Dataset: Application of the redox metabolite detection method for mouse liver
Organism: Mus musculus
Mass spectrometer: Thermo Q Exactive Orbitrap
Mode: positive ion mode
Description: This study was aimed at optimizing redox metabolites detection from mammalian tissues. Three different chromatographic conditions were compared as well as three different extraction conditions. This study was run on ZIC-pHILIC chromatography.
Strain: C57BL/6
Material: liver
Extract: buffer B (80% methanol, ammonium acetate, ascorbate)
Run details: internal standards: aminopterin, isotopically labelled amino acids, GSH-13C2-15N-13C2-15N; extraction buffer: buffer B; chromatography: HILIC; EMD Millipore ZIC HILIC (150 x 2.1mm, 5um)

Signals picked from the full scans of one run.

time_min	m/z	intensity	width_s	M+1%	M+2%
10.62	342.941	2.8e4	9	-	-
10.62	146.081	2.6e4	15	-	-
10.62	172.141	2.2e4	9	-	-
10.62	332.005	2.1e4	9	-	-
10.62	432.238	1.7e4	9	-	-
10.66	263.123	6.2e4	9	-	-
10.66	145.050	3.4e4	20	-	-
10.66	421.321	3.2e4	33	-	-
10.66	424.960	3.0e4	13	-	-
10.66	395.058	3.0e4	9	-	-
10.66	188.129	2.9e4	24	-	-
10.66	138.091	2.7e4	33	-	-
10.66	211.169	2.2e4	24	-	-
10.66	181.122	2.1e4	9	-	-
10.66	280.105	2.1e4	13	-	-
10.69	262.907	1.7e5	15	-	-
10.69	218.984	1.3e5	66	-	-
10.69	335.073	1.2e5	15	-	-
10.69	217.950	8.1e4	74	-	-
10.69	220.925	7.4e4	74	-	-
10.69	109.028	6.1e4	13	-	-
10.69	357.055	5.4e4	13	-	-
10.69	239.932	4.3e4	18	-	-
10.69	115.123	4.3e4	20	-	-
10.69	335.134	4.2e4	11	-	-
10.69	260.010	4.0e4	28	-	-
10.69	240.096	3.6e4	35	-	-
10.69	297.916	3.6e4	28	-	-
10.69	275.934	3.1e4	11	-	-
10.69	124.938	3.0e4	13	-	-
10.69	300.983	2.7e4	11	-	-
10.69	207.005	2.3e4	9	-	-
10.69	170.118	2.2e4	11	-	-
10.73	631.149	8.7e4	13	-	-
10.73	203.007	8.2e4	28	-	-
10.73	276.155	7.3e4	24	-	-
10.73	300.891	7.2e4	20	-	-
10.73	340.267	4.8e4	46	-	-
10.73	402.977	4.4e4	15	-	-
10.73	653.131	4.4e4	11	-	-
10.73	382.865	3.9e4	11	-	-
10.73	316.961	3.8e4	11	-	-
10.73	150.027	3.2e4	24	-	-
10.73	177.958	3.2e4	33	-	-
10.73	226.097	3.1e4	61	-	-
10.73	236.995	3.1e4	31	-	-
10.73	180.904	2.9e4	13	-	-
10.73	198.906	2.8e4	13	-	-
10.73	158.922	2.8e4	11	-	-
10.73	236.113	2.6e4	9	-	-
10.73	116.107	2.5e4	9	-	-
10.73	612.181	2.5e4	9	-	-
10.73	222.112	2.0e4	13	-	-
10.77	223.075	1.0e5	15	-	-
10.77	527.158	7.6e4	33	-	-
10.77	290.134	5.6e4	15	-	-
10.77	219.134	4.4e4	11	-	-
10.77	431.384	3.4e4	35	-	-
10.77	252.123	2.5e4	9	-	-
10.77	230.140	2.4e4	9	-	-
10.77	758.220	2.4e4	9	-	-
10.80	243.026	1.4e5	26	-	-
10.80	261.037	6.8e4	22	-	-
10.80	522.203	6.7e4	24	-	-
10.80	372.066	3.7e4	35	-	-
10.80	580.322	3.5e4	22	-	-
10.80	178.035	3.4e4	18	-	-
10.80	327.253	3.2e4	88	-	-
10.80	520.436	3.0e4	15	-	-
10.80	154.086	3.0e4	31	-	-
10.80	358.980	2.8e4	11	-	-
10.80	149.060	2.7e4	22	-	-
10.80	493.408	2.6e4	26	-	-
10.80	108.044	2.5e4	13	-	-
10.80	84.044	2.3e4	24	-	-
10.80	297.058	2.1e4	20	-	-
10.80	621.439	2.0e4	9	-	-
10.84	335.011	1.1e5	13	-	-
10.84	140.995	6.7e4	13	-	-
10.84	214.047	4.8e4	13	-	-
10.84	432.988	4.5e4	11	-	-
10.84	309.094	4.2e4	11	-	-
10.84	336.105	3.7e4	22	-	-
10.84	290.063	3.2e4	9	-	-
10.84	177.091	2.8e4	31	-	-
10.84	141.066	2.5e4	24	-	-
10.84	75.093	2.3e4	11	-	-
10.84	142.086	2.2e4	15	-	-
10.84	285.200	2.0e4	9	-	-
10.88	181.008	1.4e5	26	-	-
10.88	469.050	5.1e4	11	-	-
10.88	372.951	4.7e4	26	-	-
10.88	139.039	3.8e4	11	-	-
10.88	180.044	3.5e4	9	-	-
10.88	144.102	3.4e4	20	-	-
10.88	600.519	3.4e4	39	-	-
10.88	205.082	2.6e4	11	-	-
10.88	146.081	2.5e4	28	-	-
10.91	274.975	8.4e4	22	-	-
10.91	389.131	5.8e4	18	-	-
10.91	303.047	5.1e4	13	-	-
10.91	206.067	3.5e4	24	-	-
10.91	233.174	3.3e4	109	-	-
10.91	343.040	2.9e4	11	-	-
10.91	155.118	2.6e4	22	-	-
10.91	125.096	2.3e4	9	-	-
10.95	529.970	6.2e4	24	-	-
10.95	204.123	5.8e4	15	-	-
10.95	449.366	5.2e4	37	-	-
10.95	415.211	5.0e4	134	-	-
10.95	573.491	4.3e4	42	-	-
10.95	633.007	4.0e4	13	-	-
10.95	512.415	3.3e4	42	-	-
10.95	708.487	3.1e4	28	-	-
10.95	289.273	3.0e4	11	-	-
10.95	168.123	2.9e4	18	-	-
10.95	336.310	2.8e4	18	-	-
10.95	210.197	2.5e4	15	-	-
10.95	244.191	2.4e4	24	-	-
10.95	280.105	2.3e4	11	-	-
10.95	240.142	2.3e4	9	-	-
10.95	170.129	2.3e4	11	-	-
10.95	197.154	2.2e4	18	-	-
10.95	429.040	2.1e4	9	-	-
10.95	182.165	2.0e4	13	-	-
10.95	131.118	1.7e4	9	-	-
10.99	426.991	1.1e5	15	-	-
10.99	570.998	4.9e4	15	-	-
10.99	567.062	4.8e4	11	-	-
10.99	291.155	4.2e4	9	-	-
10.99	226.159	3.5e4	79	-	-
10.99	209.154	3.4e4	64	-	-
10.99	201.087	3.3e4	15	-	-
10.99	460.269	3.1e4	9	-	-
10.99	612.181	2.9e4	11	-	-
10.99	137.046	2.8e4	20	-	-
10.99	101.060	2.7e4	13	-	-
10.99	97.028	2.7e4	13	-	-
10.99	305.145	2.6e4	9	-	-
10.99	183.102	2.5e4	13	-	-
10.99	109.101	2.0e4	11	-	-
10.99	432.238	1.8e4	13	-	-
11.02	654.060	8.7e4	15	-	-
11.02	221.998	4.8e4	15	-	-
11.02	304.161	4.2e4	15	-	-
11.02	151.112	4.1e4	68	-	-
11.02	191.066	3.9e4	15	-	-
11.02	605.011	2.9e4	15	-	-
11.02	169.122	2.9e4	83	-	-
11.02	90.055	2.7e4	13	-	-
11.02	166.086	2.6e4	11	-	-
11.02	305.268	2.5e4	9	-	-
11.02	253.118	2.4e4	9	-	-
11.02	135.081	2.2e4	9	-	-
11.09	506.007	5.3e4	15	-	-
11.09	366.069	3.9e4	13	-	-
11.09	417.040	2.9e4	11	-	-
11.09	166.107	2.9e4	31	-	-
11.09	758.220	2.9e4	11	-	-
11.09	138.091	2.8e4	74	-	-
11.09	222.113	2.5e4	13	-	-
11.09	118.068	2.3e4	13	-	-
11.13	443.038	5.7e4	13	-	-
11.13	727.123	4.5e4	9	-	-
11.13	465.020	4.2e4	11	-	-
11.13	580.323	3.5e4	18	-	-
11.13	172.097	3.1e4	53	-	-
11.13	150.027	3.0e4	48	-	-
11.13	464.144	2.9e4	13	-	-
11.13	194.175	2.8e4	46	-	-
11.13	116.107	2.7e4	18	-	-
11.13	261.121	2.6e4	11	-	-
11.13	220.133	2.6e4	24	-	-
11.13	115.123	2.3e4	20	-	-
11.13	358.980	2.2e4	9	-	-
11.13	238.180	2.0e4	9	-	-
11.17	408.029	1.7e5	15	-	-
11.17	291.129	1.5e5	13	-	-
11.17	372.544	9.6e4	18	-	-
11.17	74.098	6.6e4	28	-	-
11.17	430.011	4.8e4	13	-	-
11.17	402.021	4.3e4	13	-	-
11.17	442.042	3.7e4	13	-	-
11.17	74.060	3.4e4	61	-	-
11.17	220.182	3.3e4	39	-	-
11.17	82.014	3.3e4	11	-	-
11.17	178.036	3.1e4	24	-	-
11.17	464.024	3.0e4	11	-	-
11.17	125.038	2.6e4	9	-	-
11.17	195.088	2.5e4	18	-	-
11.17	122.060	2.4e4	13	-	-
11.20	766.063	6.5e4	18	-	-
11.20	108.044	2.8e4	11	-	-
11.20	188.130	2.7e4	18	-	-
11.20	369.428	2.3e4	9	-	-
11.24	402.977	3.8e4	13	-	-
11.24	646.076	3.2e4	11	-	-
11.24	227.115	2.2e4	11	-	-
11.24	120.044	1.9e4	9	-	-
11.28	243.026	1.5e5	18	-	-
11.28	207.005	1.2e5	15	-	-
11.28	278.063	1.0e5	15	-	-
11.28	205.155	5.3e4	15	-	-
11.28	250.051	4.8e4	31	-	-
11.28	424.960	4.3e4	13	-	-
11.28	74.099	4.1e4	20	-	-
11.28	326.982	3.6e4	15	-	-
11.28	340.010	3.6e4	15	-	-
11.28	298.992	3.1e4	9	-	-
11.28	306.094	2.8e4	11	-	-
11.28	380.337	2.5e4	22	-	-
11.28	570.457	2.3e4	11	-	-
11.31	449.077	9.2e4	13	-	-
11.31	333.058	3.7e4	18	-	-
11.31	116.071	3.5e4	55	-	-
11.31	604.042	3.3e4	31	-	-
11.31	431.102	3.2e4	9	-	-
11.31	198.001	2.8e4	46	-	-
11.31	75.094	2.3e4	22	-	-
11.35	124.059	4.1e4	66	-	-
11.35	689.209	3.9e4	20	-	-
11.35	361.366	3.1e4	24	-	-
11.35	102.091	3.0e4	33	-	-
11.35	122.006	2.7e4	15	-	-
11.35	127.075	2.6e4	37	-	-
11.35	155.118	2.6e4	18	-	-
11.35	125.096	2.5e4	22	-	-
11.35	90.055	2.4e4	11	-	-
11.35	195.088	2.1e4	11	-	-
11.35	612.181	2.0e4	11	-	-
11.39	746.098	1.7e5	16	21	-
11.39	655.169	8.4e4	13	-	-
11.39	582.061	7.9e4	33	-	-
11.39	104.103	5.2e4	22	-	-
11.39	104.111	5.1e4	18	-	-
11.39	190.050	3.7e4	83	-	-
11.39	72.081	2.8e4	64	-	-
11.39	201.087	2.6e4	18	-	-
11.39	230.964	2.3e4	13	-	-
11.39	100.024	2.3e4	13	-	-
11.39	146.081	2.1e4	11	-	-
11.39	170.118	1.9e4	9	-	-
11.39	220.178	1.9e4	13	-	-
11.42	90.091	4.3e4	99	-	-
11.42	182.084	3.5e4	22	-	-
11.42	424.363	3.3e4	11	-	-
11.42	179.064	3.3e4	55	-	-
11.42	244.190	3.2e4	22	-	-
11.42	357.283	3.2e4	53	-	-
11.42	242.907	3.1e4	9	-	-
11.42	278.269	3.0e4	9	-	-
11.42	768.078	3.0e4	13	-	-
11.42	105.104	2.8e4	20	-	-
11.42	372.066	2.8e4	11	-	-
11.42	198.113	2.4e4	11	-	-
11.42	173.154	2.1e4	13	-	-
11.42	270.064	2.0e4	13	-	-
11.42	210.197	1.9e4	13	-	-
11.46	611.184	3.1e4	20	-	-
11.46	251.047	3.0e4	99	-	-
11.46	240.096	2.9e4	20	-	-
11.46	362.211	2.9e4	31	-	-
11.46	211.169	2.8e4	31	-	-
11.46	123.117	2.8e4	37	-	-
11.46	142.086	2.4e4	9	-	-
11.46	176.924	2.4e4	11	-	-
11.46	225.196	2.2e4	20	-	-
11.50	186.912	6.2e4	53	-	-
11.50	311.102	6.1e4	15	-	-
11.50	239.932	5.2e4	53	-	-
11.50	192.050	4.7e4	13	-	-
11.50	168.946	4.4e4	31	-	-
11.50	226.904	4.1e4	22	-	-
11.50	198.906	3.5e4	39	-	-
11.50	122.006	3.5e4	18	-	-
11.50	260.880	3.3e4	22	-	-
11.50	253.179	3.2e4	48	-	-
11.50	120.972	2.9e4	33	-	-
11.50	234.149	2.9e4	24	-	-
11.50	557.246	2.8e4	24	-	-
11.50	124.041	2.6e4	13	-	-
11.50	185.117	2.6e4	13	-	-
11.50	708.487	2.5e4	26	-	-
11.50	287.221	2.5e4	24	-	-
11.50	236.897	2.4e4	20	-	-
11.50	316.188	2.3e4	15	-	-
11.50	117.102	2.3e4	22	-	-
11.50	115.075	2.3e4	11	-	-
11.50	284.889	2.3e4	20	-	-
11.50	156.991	2.1e4	9	-	-
11.50	230.140	1.9e4	9	-	-
11.53	186.944	4.7e4	31	-	-
11.53	234.918	4.4e4	24	-	-
11.53	238.898	4.4e4	46	-	-
11.53	493.350	3.9e4	35	-	-
11.53	74.094	3.6e4	15	-	-
11.53	180.904	3.2e4	46	-	-
11.53	758.220	2.9e4	24	-	-
11.53	237.169	2.4e4	26	-	-
11.53	614.482	2.3e4	9	-	-
11.57	222.921	2.6e4	18	-	-
11.57	374.903	2.0e4	18	-	-
11.61	143.107	2.9e4	64	-	-
11.61	223.955	2.5e4	26	-	-
11.61	197.017	1.9e4	13	-	-
11.64	203.956	3.8e4	26	-	-
11.64	178.123	3.5e4	9	-	-
11.64	147.169	3.5e4	39	-	-
11.64	268.893	3.2e4	22	-	-
11.64	125.038	2.9e4	46	-	-
11.64	358.980	2.8e4	11	-	-
11.64	405.300	2.7e4	11	-	-
11.64	156.949	2.5e4	11	-	-
11.64	157.134	2.3e4	20	-	-
11.64	115.123	1.9e4	9	-	-
11.64	157.029	1.8e4	15	-	-
11.68	265.111	1.7e5	39	-	-
11.68	139.018	1.6e5	15	-	-
11.68	122.071	4.0e4	33	-	-
11.68	252.159	3.5e4	105	-	-
11.68	226.159	3.1e4	26	-	-
11.68	220.133	3.0e4	37	-	-
11.68	125.096	2.5e4	18	-	-
11.68	158.118	2.4e4	11	-	-
11.68	588.446	2.2e4	11	-	-
11.68	106.086	2.2e4	9	-	-
11.68	464.143	2.1e4	9	-	-
11.68	230.175	2.0e4	13	-	-
11.68	130.933	1.9e4	11	-	-
11.72	188.176	3.2e4	22	-	-
11.72	102.091	3.0e4	44	-	-
11.72	223.064	2.6e4	22	-	-
11.72	168.138	2.6e4	37	-	-
11.72	252.123	2.4e4	15	-	-
11.72	194.175	2.3e4	13	-	-
11.72	223.096	1.7e4	11	-	-
11.75	679.105	1.2e5	18	-	-
11.75	330.073	5.2e4	15	-	-
11.75	214.180	3.7e4	99	-	-
11.75	174.992	3.4e4	48	-	-
11.75	138.055	3.2e4	20	-	-
11.75	570.457	3.0e4	59	-	-
11.75	186.149	2.8e4	15	-	-
11.75	124.041	2.4e4	61	-	-
11.75	297.058	2.4e4	11	-	-
11.75	200.201	2.2e4	9	-	-
11.79	139.018	1.7e5	24	-	-
11.79	242.642	1.2e5	15	-	-
11.79	175.144	1.1e5	18	-	-
11.79	250.051	1.1e5	20	-	-
11.79	673.089	8.4e4	18	38	-
11.79	375.053	7.0e4	13	-	-
11.79	695.071	6.2e4	18	-	-
11.79	70.569	3.8e4	13	-	-
11.79	691.059	3.6e4	13	-	-
11.79	370.098	3.5e4	13	-	-
11.79	771.057	3.4e4	13	-	-
11.79	169.122	3.3e4	39	-	-
11.79	232.169	3.2e4	96	-	-
11.79	488.300	2.7e4	31	-	-
11.79	157.134	2.6e4	9	-	-
11.79	230.140	2.5e4	11	-	-
11.79	457.158	2.5e4	18	-	-
11.79	332.999	2.5e4	13	-	-
11.79	225.196	2.4e4	9	-	-
11.79	194.154	2.3e4	11	-	-
11.79	600.519	2.2e4	13	-	-
11.79	178.131	2.1e4	15	-	-
11.79	164.128	1.9e4	11	-	-
11.79	309.094	1.8e4	9	-	-
11.82	755.089	1.0e5	15	-	-
11.82	733.108	8.3e4	13	-	-
11.82	619.166	8.2e4	13	-	-
11.82	484.117	7.8e4	13	-	-
11.82	749.076	6.8e4	13	-	-
11.82	326.056	6.7e4	15	-	-
11.82	70.571	5.3e4	13	-	-
11.82	484.277	3.4e4	13	-	-
11.82	101.060	3.2e4	9	-	-
11.82	166.098	3.2e4	24	-	-
11.82	155.118	3.1e4	59	-	-
11.82	437.345	3.1e4	18	-	-
11.82	115.112	2.9e4	77	-	-
11.82	198.113	2.6e4	31	-	-
11.82	317.149	2.6e4	15	-	-
11.82	146.081	2.4e4	22	-	-
11.82	217.107	2.3e4	11	-	-
11.82	708.487	2.1e4	9	-	-
11.82	117.102	2.1e4	15	-	-
11.86	669.079	1.3e5	18	22	49
11.86	711.126	8.1e4	13	-	-
11.86	308.081	6.7e4	15	-	-
11.86	403.305	5.1e4	123	-	-
11.86	777.070	3.7e4	13	-	-
11.86	580.322	3.0e4	22	-	-
11.86	424.363	2.9e4	28	-	-
11.86	135.081	2.9e4	18	-	-
11.86	179.064	2.8e4	28	-	-
11.86	305.268	2.5e4	24	-	-
11.86	358.980	2.2e4	11	-	-
